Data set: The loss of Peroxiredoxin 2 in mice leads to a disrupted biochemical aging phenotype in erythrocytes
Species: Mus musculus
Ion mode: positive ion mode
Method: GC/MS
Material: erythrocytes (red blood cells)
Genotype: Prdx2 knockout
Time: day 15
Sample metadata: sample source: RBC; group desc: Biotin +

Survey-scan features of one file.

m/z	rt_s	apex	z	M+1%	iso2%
171.0	181	7.8e5	-	-	-
252.7	181	2.9e5	-	-	-
72.9	182	8.4e8	-	-	-
255.1	182	9.7e5	-	-	-
175.2	182	3.1e6	-	-	-
221.0	183	8.1e7	1	22	11
205.1	183	5.3e6	1	22	25
219.5	183	2.7e6	-	-	-
218.7	183	1.7e6	-	-	-
146.2	183	1.3e6	-	-	-
217.8	183	7.5e5	-	-	-
99.1	183	6.4e5	-	-	-
204.3	183	4.7e5	-	-	-
203.4	183	3.1e5	-	-	-
95.1	183	1.0e6	-	-	-
72.0	183	1.2e7	-	-	-
129.4	187	5.5e5	-	-	-
130.1	187	4.4e6	-	-	-
144.1	187	1.9e6	-	-	-
129.1	187	6.2e5	-	-	-
159.2	187	2.7e5	-	-	-
187.1	188	6.2e5	-	-	-
151.1	188	7.3e5	-	-	-
244.1	188	4.4e5	1	18	-
187.3	190	4.0e5	-	-	-
147.1	191	9.8e6	1	14	7
153.0	191	5.6e6	1	12	-
155.0	191	2.3e6	1	9	8
181.1	191	7.8e5	-	-	-
131.1	191	7.5e5	-	-	-
66.0	191	7.0e5	-	-	-
151.9	191	5.7e5	-	-	-
146.0	191	4.5e5	-	-	-
145.3	191	4.0e5	-	-	-
183.1	191	3.5e5	1	14	-
52.1	191	3.4e5	-	-	-
117.1	191	2.8e5	-	-	-
93.1	191	2.7e5	-	-	-
72.0	191	1.7e6	-	-	-
191.5	191	6.8e5	-	-	-
116.1	192	4.5e5	-	-	-
146.7	196	3.5e5	-	-	-
56.1	198	1.2e6	-	-	-
69.1	198	6.7e5	-	-	-
144.1	198	5.2e5	-	-	-
59.1	198	3.5e5	-	-	-
89.1	198	4.8e5	1	4	9
143.1	201	7.1e5	-	-	-
147.1	202	1.1e7	1	16	9
203.2	202	9.4e5	1	20	17
66.0	202	7.4e5	-	-	-
145.7	202	5.7e5	-	-	-
131.1	202	5.4e5	-	-	-
146.2	202	5.1e5	-	-	-
114.1	202	5.1e5	-	-	-
114.0	202	5.1e5	-	-	-
58.1	203	1.0e7	-	-	-
101.1	203	7.6e6	-	-	-
86.1	203	3.6e6	1	6	-
56.1	203	8.3e5	-	-	-
85.3	203	6.3e5	-	-	-
64.2	204	2.8e5	-	-	-
70.1	204	2.0e7	1	9	15
159.1	204	9.2e6	1	13	5
116.1	204	5.3e6	1	12	3
102.1	204	5.0e6	1	14	4
158.1	204	3.3e6	-	-	-
59.1	204	2.1e6	-	-	-
100.1	204	1.5e6	-	-	-
143.1	204	1.3e6	-	-	-
142.2	204	8.3e5	-	-	-
115.1	204	7.4e5	-	-	-
157.3	204	5.9e5	-	-	-
131.1	204	5.1e5	-	-	-
60.1	204	4.9e5	-	-	-
73.0	204	3.0e7	1	13	27
144.1	204	1.5e7	1	12	6
69.2	204	4.6e6	-	-	-
68.1	204	1.2e6	-	-	-
55.1	204	7.0e5	-	-	-
61.0	204	6.2e5	-	-	-
57.1	204	4.4e5	-	-	-
64.7	204	4.3e5	-	-	-
157.0	204	3.8e5	-	-	-
54.1	204	3.4e5	-	-	-
129.2	206	6.4e5	-	-	-
130.1	206	5.5e6	1	13	5
158.2	206	8.4e5	-	-	-
174.1	209	2.5e7	1	18	9
100.0	209	2.0e7	1	11	5
73.0	209	1.9e7	1	10	-
59.1	209	6.4e6	1	7	3
86.1	209	3.7e6	1	14	5
130.1	209	2.2e6	-	-	-
189.2	209	1.2e6	1	21	15
99.0	209	1.0e6	-	-	-
117.1	209	9.4e5	1	15	11
131.1	209	8.4e5	-	-	-
58.1	209	6.4e5	-	-	-
114.1	209	6.2e5	-	-	-
116.1	209	5.9e5	-	-	-
85.1	209	4.7e5	-	-	-
115.1	209	4.2e5	-	-	-
129.2	209	3.6e5	-	-	-
79.3	209	3.5e5	-	-	-
98.0	209	3.2e5	-	-	-
172.2	210	8.0e5	-	-	-
79.7	210	4.0e5	-	-	-
171.4	210	3.2e5	-	-	-
172.7	210	4.8e5	-	-	-
56.1	211	1.6e7	1	5	-
71.1	211	6.3e6	-	-	-
113.1	211	4.5e6	-	-	-
70.1	211	2.4e6	-	-	-
112.1	211	8.0e5	-	-	-
54.1	211	6.8e5	-	-	-
68.1	211	3.0e5	-	-	-
163.0	212	1.5e6	1	18	11
171.1	212	3.3e6	1	19	7
78.0	212	5.4e5	1	13	-
170.2	212	5.1e5	-	-	-
64.1	213	2.9e5	-	-	-
73.0	213	9.4e7	1	8	3
144.1	213	8.8e7	1	11	4
158.1	213	2.8e7	1	13	4
59.1	213	1.2e7	1	8	4
102.1	213	5.3e6	1	10	3
100.1	213	4.9e6	-	-	-
70.1	213	4.7e6	-	-	-
142.2	213	2.8e6	-	-	-
58.1	213	2.4e6	-	-	-
86.1	213	2.4e6	-	-	-
98.1	213	2.3e6	-	-	-
57.1	213	2.2e6	-	-	-
56.1	213	2.1e6	-	-	-
71.2	213	1.9e6	-	-	-
114.1	213	1.8e6	-	-	-
55.1	213	1.5e6	-	-	-
84.1	213	1.2e6	-	-	-
101.2	213	9.8e5	-	-	-
128.1	213	9.1e5	-	-	-
173.2	213	7.7e5	1	19	5
116.1	213	7.5e5	1	15	7
141.1	213	7.1e5	-	-	-
130.1	213	5.5e5	-	-	-
115.1	213	4.7e5	-	-	-
87.1	213	4.5e5	-	-	-
54.1	213	3.7e5	-	-	-
85.1	213	3.2e5	-	-	-
127.3	213	2.9e5	-	-	-
72.1	213	4.5e6	-	-	-
142.9	213	4.3e6	-	-	-
64.6	213	9.9e5	1	11	-
99.2	213	7.9e5	-	-	-
69.1	213	7.3e5	-	-	-
68.1	213	3.7e5	-	-	-
140.1	213	3.3e5	-	-	-
155.2	213	2.8e5	-	-	-
105.1	218	3.2e5	1	9	-
75.0	218	8.0e5	-	-	-
72.1	219	5.0e6	-	-	-
87.1	219	4.3e6	1	6	-
58.1	219	3.0e6	-	-	-
74.1	219	9.1e5	-	-	-
55.1	219	4.3e5	-	-	-
116.1	220	4.5e5	-	-	-
86.2	220	4.0e5	-	-	-
56.1	220	3.4e5	-	-	-
128.9	220	3.2e5	-	-	-
57.2	220	2.8e5	-	-	-
73.0	220	7.9e6	-	-	-
130.1	220	5.7e6	1	13	5
158.1	220	1.2e6	1	18	-
59.1	220	7.9e5	1	10	-
281.1	221	2.1e6	-	-	-
282.1	221	6.8e5	-	-	-
265.1	221	3.1e5	-	-	-
283.2	221	3.0e5	1	29	-
220.4	222	3.8e5	-	-	-
221.1	223	2.6e6	-	-	-
222.2	223	7.5e5	-	-	-
223.2	223	4.0e5	1	10	-
263.2	223	3.1e5	-	-	-
206.6	227	2.9e5	-	-	-
69.1	232	4.3e5	-	-	-
126.2	232	3.5e5	1	7	3
58.1	233	5.1e6	1	6	1
86.1	233	1.1e6	1	12	2
56.1	233	5.5e5	-	-	-
183.1	233	4.0e5	1	8	7
57.2	233	3.8e5	-	-	-
85.3	233	3.2e5	-	-	-
72.1	233	1.5e6	-	-	-
115.1	233	1.5e6	1	5	-
100.1	233	4.4e5	1	12	-
120.1	234	2.8e5	1	13	-
75.0	237	8.4e5	-	-	-
145.6	244	3.5e5	-	-	-
73.0	245	1.5e7	1	9	6
147.1	245	1.0e7	1	16	10
